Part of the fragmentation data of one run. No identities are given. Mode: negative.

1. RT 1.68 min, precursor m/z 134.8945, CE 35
strong (>30%): 134.8942 99.9254
weak (<5%): 59.0134 107.0495 92.8669

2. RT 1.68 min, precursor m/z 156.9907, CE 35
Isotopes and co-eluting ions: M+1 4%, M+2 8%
strong (>30%): 59.0135

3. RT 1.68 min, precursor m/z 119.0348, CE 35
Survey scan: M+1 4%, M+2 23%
strong (>30%): 59.0135

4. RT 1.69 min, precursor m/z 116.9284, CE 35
strong (>30%): 99.9254 116.9282 59.0133
medium (5-30%): 108.9927

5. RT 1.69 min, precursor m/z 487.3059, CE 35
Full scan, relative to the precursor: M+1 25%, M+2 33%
strong (>30%): 487.3043 110.8983
medium (5-30%): 450.4157 55.9420 73.9532 75.9297 92.8847 91.0025

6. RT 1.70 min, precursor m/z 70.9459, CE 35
strong (>30%): 63.3203 67.9101

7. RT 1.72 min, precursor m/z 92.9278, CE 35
strong (>30%): 92.9275 60.0392 65.0141 62.9869 72.9812
medium (5-30%): 55.9524

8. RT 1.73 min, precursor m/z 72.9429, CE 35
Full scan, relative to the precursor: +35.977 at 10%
strong (>30%): 59.1138 55.4264 61.2881

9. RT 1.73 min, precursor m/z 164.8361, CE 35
strong (>30%): 121.0290 164.8372 150.0063 59.0488 68.0313 56.0196 72.0051 95.8751

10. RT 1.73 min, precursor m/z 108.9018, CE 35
strong (>30%): 108.9015
medium (5-30%): 93.4610 62.2367 51.6716 66.7063 78.7543

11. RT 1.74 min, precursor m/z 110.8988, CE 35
strong (>30%): 110.8984 68.0137
medium (5-30%): 72.9573 67.9945 54.0341

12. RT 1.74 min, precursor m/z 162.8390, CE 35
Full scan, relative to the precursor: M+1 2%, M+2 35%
strong (>30%): 162.8383
medium (5-30%): 107.2337 58.3860 63.4923 135.7971 93.2384 65.5485 75.7992 118.2370 50.7837 65.6654 50.7245 53.4666

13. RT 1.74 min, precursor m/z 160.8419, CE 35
strong (>30%): 160.8417 99.0083 71.0135
medium (5-30%): 84.0142

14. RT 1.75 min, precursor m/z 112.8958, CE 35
strong (>30%): 68.9952 51.8160 107.4269 64.8613 56.7936 69.0343 65.8485 81.6680 65.7975 75.8413 76.3851 78.6650 51.2039
medium (5-30%): 59.1394 70.5734

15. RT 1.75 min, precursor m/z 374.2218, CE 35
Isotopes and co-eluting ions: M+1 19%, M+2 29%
strong (>30%): 67.9989 322.7451 298.0076 238.8014 243.0299 125.1010 74.9716 96.8585 98.0939 74.9416 83.8732

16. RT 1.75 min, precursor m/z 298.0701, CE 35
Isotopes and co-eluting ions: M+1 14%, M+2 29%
strong (>30%): 183.0119 140.1243 289.7488 82.9856 290.7788

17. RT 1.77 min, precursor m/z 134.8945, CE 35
strong (>30%): 134.8942 99.9254
weak (<5%): 59.0134 132.9629

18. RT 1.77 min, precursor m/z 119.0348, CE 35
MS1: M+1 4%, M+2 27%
strong (>30%): 59.0135

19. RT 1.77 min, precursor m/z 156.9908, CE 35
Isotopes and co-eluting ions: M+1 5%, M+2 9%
strong (>30%): 59.0135
weak (<5%): 69.0342

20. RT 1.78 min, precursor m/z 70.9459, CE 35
strong (>30%): 51.4674 51.4535 62.9392 52.2695

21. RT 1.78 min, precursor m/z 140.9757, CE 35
strong (>30%): 59.0135
weak (<5%): 70.9455 125.0110 104.0622

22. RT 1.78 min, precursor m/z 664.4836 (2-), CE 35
strong (>30%): 227.2012 228.2046 664.4821 256.2359 255.2325 229.2072
medium (5-30%): 257.2383
weak (<5%): 140.0109 196.0371 535.9884 921.6254 83.2800 454.2840 197.4266 1172.2433 452.2797 146.4176 57.8656 51.6319 492.1647 65.5163 74.4144 57.4704 105.6825 153.2689 55.8666

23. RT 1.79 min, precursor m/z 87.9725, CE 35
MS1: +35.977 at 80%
strong (>30%): 70.4392 71.2439 66.1897 60.2727 65.8585 79.7669

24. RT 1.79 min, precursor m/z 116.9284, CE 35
strong (>30%): 99.9254 116.9282
medium (5-30%): 59.0135

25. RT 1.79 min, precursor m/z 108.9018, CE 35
strong (>30%): 108.9016
medium (5-30%): 56.3952 65.0437 68.8813 56.7661 82.4953 52.1619 58.6910

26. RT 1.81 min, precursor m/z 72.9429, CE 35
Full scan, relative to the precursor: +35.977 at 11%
strong (>30%): 52.4017 64.4091 65.6997 70.4856 66.6563 55.3246 60.2799 61.3525 56.1991

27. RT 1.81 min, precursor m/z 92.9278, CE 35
strong (>30%): 92.9275 57.8553 53.9329

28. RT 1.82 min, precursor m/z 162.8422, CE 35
strong (>30%): 162.8384
medium (5-30%): 115.0603 93.9898 69.0712

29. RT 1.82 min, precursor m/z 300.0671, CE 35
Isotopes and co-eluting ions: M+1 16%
strong (>30%): 87.9723 70.9455 149.9982 289.2185 136.8910 150.0230

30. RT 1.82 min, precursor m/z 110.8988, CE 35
strong (>30%): 110.8984
medium (5-30%): 67.0297 68.0138 75.0887

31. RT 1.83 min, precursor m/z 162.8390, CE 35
strong (>30%): 162.8383
medium (5-30%): 93.9904 109.8255 129.2962 57.4604 68.9434 54.4134 67.1662

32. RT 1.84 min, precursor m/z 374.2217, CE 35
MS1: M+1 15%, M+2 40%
strong (>30%): 129.8632 73.0810 219.8966 72.9910

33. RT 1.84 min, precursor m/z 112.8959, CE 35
strong (>30%): 68.9952
medium (5-30%): 95.9519 79.6948 60.2601 59.3708

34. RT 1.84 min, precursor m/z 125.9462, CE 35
strong (>30%): 68.9953 100.3774 104.8454 122.2125 75.8329 75.8553 75.9017 90.5315
medium (5-30%): 87.3380

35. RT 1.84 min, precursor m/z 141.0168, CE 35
strong (>30%): 59.0135
medium (5-30%): 70.9457 98.9419 114.9742
weak (<5%): 102.8992 57.9756 69.0878

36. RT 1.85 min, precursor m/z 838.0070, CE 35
strong (>30%): 87.9723 142.9722 70.9456 140.9752 409.9850 89.9690 195.9753 72.9426 125.9457 248.9797 436.4874 301.9828 193.9786 123.9489 462.9883 354.9853 356.9824
medium (5-30%): 463.6537 144.9691 568.9942 461.9897 363.2401 481.9876 223.9954 357.9814 736.0431 65.0198 353.9879 199.9710 120.8665 230.0704 131.9148 69.0278

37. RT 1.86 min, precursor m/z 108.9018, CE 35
strong (>30%): 108.9012
medium (5-30%): 72.9921 51.0649 52.0152

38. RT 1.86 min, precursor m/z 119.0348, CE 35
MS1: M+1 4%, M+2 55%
strong (>30%): 59.0135

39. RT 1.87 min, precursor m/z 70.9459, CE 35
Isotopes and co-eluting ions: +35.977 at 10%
strong (>30%): 68.3629 58.3937 68.8718

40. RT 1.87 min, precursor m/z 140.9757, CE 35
strong (>30%): 59.0135
medium (5-30%): 70.9457 57.6728 75.5588 118.1778
weak (<5%): 72.2877 111.7995 69.0468 77.3071 61.4863 68.8131 71.4470

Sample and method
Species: Vibrio cholerae
MS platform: Thermo Fusion Orbitrap
Method: hilic neg
Material: bacterial cells
Strain: N16961 background
Run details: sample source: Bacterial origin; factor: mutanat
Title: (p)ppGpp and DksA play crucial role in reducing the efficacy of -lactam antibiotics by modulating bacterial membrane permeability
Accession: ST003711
